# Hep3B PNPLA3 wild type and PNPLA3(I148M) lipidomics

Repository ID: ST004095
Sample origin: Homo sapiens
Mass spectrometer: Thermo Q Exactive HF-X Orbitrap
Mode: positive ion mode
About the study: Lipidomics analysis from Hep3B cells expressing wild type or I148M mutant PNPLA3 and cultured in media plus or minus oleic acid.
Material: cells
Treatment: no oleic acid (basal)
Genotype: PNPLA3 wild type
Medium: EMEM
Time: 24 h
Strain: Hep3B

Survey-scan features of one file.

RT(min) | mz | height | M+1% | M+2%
0.98 | 225.1385 | 2.5e6 | 16 | -
0.98 | 309.2268 | 1.2e6 | - | -
0.98 | 252.1803 | 7.8e5 | - | -
0.98 | 326.2534 | 7.4e5 | - | -
0.98 | 268.2116 | 7.3e5 | - | -
0.98 | 238.2011 | 6.1e5 | - | -
0.98 | 254.1361 | 5.9e5 | - | -
0.98 | 210.1699 | 5.8e5 | - | -
0.98 | 230.1755 | 5.0e5 | - | -
0.99 | 322.1858 | 3.0e6 | 13 | -
0.99 | 207.1590 | 2.6e6 | 13 | 9
0.99 | 224.1855 | 2.0e6 | 10 | 22
0.99 | 277.1280 | 1.9e6 | 13 | -
0.99 | 294.1545 | 1.4e6 | - | -
0.99 | 252.2167 | 1.2e6 | 15 | -
0.99 | 269.1357 | 9.3e5 | 12 | -
0.99 | 310.2220 | 9.0e5 | - | -
0.99 | 293.1955 | 9.0e5 | - | -
0.99 | 296.2429 | 8.4e5 | - | -
0.99 | 280.2116 | 7.7e5 | - | -
0.99 | 235.1538 | 7.5e5 | - | -
0.99 | 244.1906 | 5.3e5 | - | -
1.01 | 261.1095 | 5.6e6 | 14 | -
1.01 | 247.1538 | 6.8e5 | - | -
1.01 | 250.1776 | 5.4e5 | - | -
1.03 | 259.1228 | 7.9e5 | 20 | -
1.03 | 264.1803 | 6.9e5 | - | -
1.03 | 273.0907 | 6.1e5 | 17 | -
1.03 | 232.1906 | 5.6e5 | - | -
1.04 | 306.2900 | 5.8e5 | - | -
1.04 | 284.1854 | 4.9e5 | - | -
1.06 | 228.1957 | 1.5e6 | 14 | -
1.07 | 239.1276 | 5.9e5 | - | -
1.09 | 357.9557 | 1.4e6 | 12 | 45
1.09 | 340.2114 | 7.7e5 | 25 | -
1.09 | 317.1356 | 7.3e5 | 16 | -
1.09 | 318.1907 | 5.3e5 | - | -
1.12 | 488.2996 | 2.4e6 | 31 | 9
1.12 | 454.1702 | 1.7e6 | - | -
1.12 | 299.1825 | 1.4e6 | 16 | -
